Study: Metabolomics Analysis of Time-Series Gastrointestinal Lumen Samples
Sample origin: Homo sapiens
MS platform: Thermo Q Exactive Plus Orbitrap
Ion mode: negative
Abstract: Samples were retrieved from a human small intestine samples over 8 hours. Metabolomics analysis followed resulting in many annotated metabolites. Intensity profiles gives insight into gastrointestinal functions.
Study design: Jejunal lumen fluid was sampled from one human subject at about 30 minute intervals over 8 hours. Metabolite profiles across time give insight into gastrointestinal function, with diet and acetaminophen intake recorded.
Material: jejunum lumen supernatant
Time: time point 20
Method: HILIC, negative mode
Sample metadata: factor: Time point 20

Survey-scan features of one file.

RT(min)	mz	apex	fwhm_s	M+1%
3.84	140.984	1.0e5	10	-
3.85	101.932	2.3e5	3	-
3.85	112.984	4.7e5	3	-
3.86	65.013	3.2e5	19	-
3.88	112.984	4.5e5	2	-
3.88	89.023	3.4e5	8	-
3.89	85.003	1.1e5	7	-
3.89	101.932	2.3e5	2	-
3.90	94.923	1.2e5	1	-
3.90	116.927	3.6e5	2	-
3.90	102.955	7.3e4	2	-
3.91	134.893	1.4e5	7	-
3.91	140.009	1.3e5	2	-
3.92	101.932	2.3e5	2	-
3.93	116.927	3.7e5	2	-
3.93	132.866	3.4e5	3	-
3.93	92.926	2.6e5	8	-
3.93	144.922	6.2e5	4	-
3.94	75.007	8.9e4	23	-
3.95	101.932	2.4e5	4	-
3.95	102.955	8.6e4	2	-
3.95	140.009	2.0e5	4	6
3.95	94.923	1.6e5	3	-
3.95	116.919	1.5e5	28	-
3.96	116.927	3.8e5	2	-
3.97	103.038	1.2e5	5	-
3.97	112.984	5.2e5	2	-
3.97	98.938	9.0e4	1	-
3.97	168.029	7.7e4	8	10
3.98	92.926	2.6e5	2	-
3.98	112.984	5.1e5	1	-
3.98	98.938	9.7e4	2	-
3.99	140.009	2.0e5	2	-
3.99	132.866	3.5e5	4	-
3.99	122.023	1.5e5	2	-
4.00	85.003	9.6e4	5	-
4.00	116.927	3.9e5	3	-
4.00	92.926	3.1e5	4	-
4.00	140.984	9.2e4	1	-
4.00	102.955	9.1e4	3	-
4.02	132.866	3.6e5	3	-
4.02	94.923	2.0e5	6	-
4.02	117.018	5.3e5	1	-
4.03	102.955	9.5e4	2	-
4.03	112.984	5.5e5	3	3
4.03	116.927	3.7e5	1	-
4.03	99.924	8.4e4	60	-
4.04	98.938	1.0e5	12	-
4.04	73.028	9.1e4	1	-
4.05	122.023	3.9e5	3	7
4.05	103.038	1.1e5	14	3
4.06	132.866	3.4e5	1	-
4.06	99.007	1.4e5	1	-
4.07	112.984	5.4e5	3	-
4.07	89.023	3.4e5	2	-
4.07	140.984	1.0e5	8	-
4.08	85.003	9.1e4	3	-
4.08	132.866	3.6e5	2	-
4.09	122.023	3.1e5	4	-
4.09	101.932	2.5e5	6	-
4.09	84.007	2.0e5	9	-
4.09	96.958	1.3e5	10	-
4.09	89.023	3.1e5	1	-
4.09	297.152	1.3e5	20	-
4.09	119.022	7.3e4	6	-
4.10	85.003	1.1e5	4	-
4.10	73.028	5.3e5	6	4
4.10	257.946	9.4e4	7	-
4.10	235.917	6.5e4	6	-
4.11	174.976	3.3e5	7	-
4.11	121.028	7.6e4	28	8
4.11	155.864	6.6e4	62	-
4.12	134.893	1.5e5	32	-
4.12	216.943	1.1e5	6	-
4.12	176.973	1.1e5	7	-
4.12	153.867	9.8e4	49	-
4.12	201.996	9.4e4	7	-
4.12	99.007	3.0e5	6	5
4.12	257.027	2.2e5	5	-
4.13	101.932	2.5e5	3	-
4.13	112.984	5.2e5	2	-
4.13	185.005	9.3e4	8	-
4.14	100.959	7.9e4	6	-
4.15	138.018	6.6e4	45	-
4.16	116.927	3.6e5	3	-
4.16	197.030	8.8e4	7	-
4.18	116.919	1.3e5	4	-
4.18	94.923	1.8e5	8	-
4.19	73.028	1.7e5	2	-
4.20	85.003	9.9e4	3	-
4.20	112.984	5.4e5	2	-
4.21	144.922	5.3e5	2	-
4.21	102.955	7.8e4	3	-
4.21	116.927	3.5e5	2	-
4.21	96.958	1.1e5	19	-
4.21	85.003	9.7e4	2	-
4.22	92.926	3.1e5	1	-
4.22	94.923	2.1e5	2	-
4.22	119.945	1.4e5	27	-
4.22	87.007	6.8e4	1	-
4.23	102.955	8.6e4	1	-
4.23	140.984	1.0e5	7	-
4.24	116.919	1.1e5	1	-
4.25	61.987	6.1e5	2	-
4.25	144.922	5.2e5	2	-
4.25	92.926	3.0e5	1	-
4.25	116.927	3.6e5	6	-
4.26	283.108	1.5e5	14	21
4.26	116.919	1.2e5	2	-
4.26	98.938	8.0e4	6	-
4.26	112.984	5.4e5	2	-
4.26	84.007	1.7e5	12	3
4.26	85.003	1.1e5	7	-
4.26	121.028	8.9e4	17	10
4.27	92.926	2.7e5	3	-
4.27	102.955	8.6e4	2	-
4.28	94.923	1.8e5	4	-
4.28	131.033	1.1e5	1	-
4.28	103.038	8.6e4	9	-
4.28	113.023	1.4e5	2	-
4.29	102.955	9.4e4	4	-
4.29	87.007	6.7e4	5	-
4.29	65.013	2.3e5	10	4
4.30	248.921	7.3e4	87	-
4.30	101.932	2.0e5	7	-
4.32	144.922	4.6e5	3	-
4.32	140.984	8.5e4	2	-
4.33	112.984	5.5e5	5	-
4.33	253.018	8.7e4	8	-
4.33	175.040	1.9e5	7	6
4.33	101.023	1.2e5	4	-
4.34	116.927	3.6e5	1	-
4.34	131.033	3.0e5	4	-
4.34	71.012	2.8e5	6	4
4.34	75.007	9.2e4	38	-
4.35	132.866	6.0e5	10	-
4.35	149.044	5.0e5	7	7
4.35	113.023	3.3e5	6	6
4.35	85.028	1.1e5	5	-
4.35	177.036	9.4e4	7	-
4.35	87.007	7.0e4	5	-
4.36	257.818	9.6e4	54	-
4.36	131.033	2.7e5	3	7
4.36	101.023	1.1e5	2	-
4.37	112.984	5.0e5	1	-
4.37	65.013	2.7e5	5	-
4.37	85.003	1.1e5	3	-
4.39	167.835	5.5e5	91	-
4.39	112.984	5.2e5	5	-
4.40	197.030	2.3e5	5	-
4.40	98.905	6.7e4	19	-
4.41	255.821	1.0e5	33	-
4.42	183.999	4.9e5	7	6
4.42	181.049	2.2e5	19	11
4.42	243.076	1.1e5	6	14
4.42	171.830	3.3e5	91	-
4.42	140.984	1.4e5	6	-
4.42	140.009	1.2e5	5	-
4.43	484.282	1.2e5	7	-
4.43	65.013	2.0e5	2	-
4.44	98.905	7.5e4	3	-
4.44	140.985	1.3e5	8	-
4.44	173.827	8.5e4	91	-
4.45	65.013	2.3e5	1	4
4.46	84.007	1.4e5	3	-
4.47	115.919	5.5e5	1	-
4.47	85.003	1.1e5	3	-
4.48	65.013	2.5e5	2	-
4.48	136.861	2.3e5	18	-
4.48	101.932	1.7e5	3	-
4.48	84.007	1.3e5	3	-
4.49	115.919	6.1e5	1	-
4.49	197.807	2.3e5	10	-
4.49	253.010	2.0e5	4	-
4.49	413.093	1.5e5	3	14
4.49	280.029	1.2e5	3	-
4.49	292.950	9.9e4	3	-
4.49	294.947	8.0e4	3	-
4.50	61.987	4.6e5	3	-
4.50	144.922	4.1e5	4	-
4.50	381.985	3.3e5	4	21
4.50	258.047	3.0e5	4	-
4.50	196.048	2.3e5	4	-
4.50	195.809	1.7e5	10	-
4.50	239.058	1.5e5	4	-
4.50	263.039	1.5e5	3	11
4.50	294.976	1.4e5	4	15
4.50	644.365	1.3e5	3	36
4.50	180.027	1.2e5	4	-
4.50	309.044	1.1e5	4	-
4.50	199.804	1.0e5	11	-
4.50	238.076	8.2e4	5	-
4.50	487.304	6.7e4	3	24
4.50	115.019	7.3e4	16	-
4.51	213.783	2.2e5	2	-
4.51	101.932	1.7e5	14	-
4.51	215.780	1.4e5	2	-
4.51	211.785	1.3e5	2	-
4.51	178.814	5.5e5	2	-
4.51	176.816	3.4e5	2	-
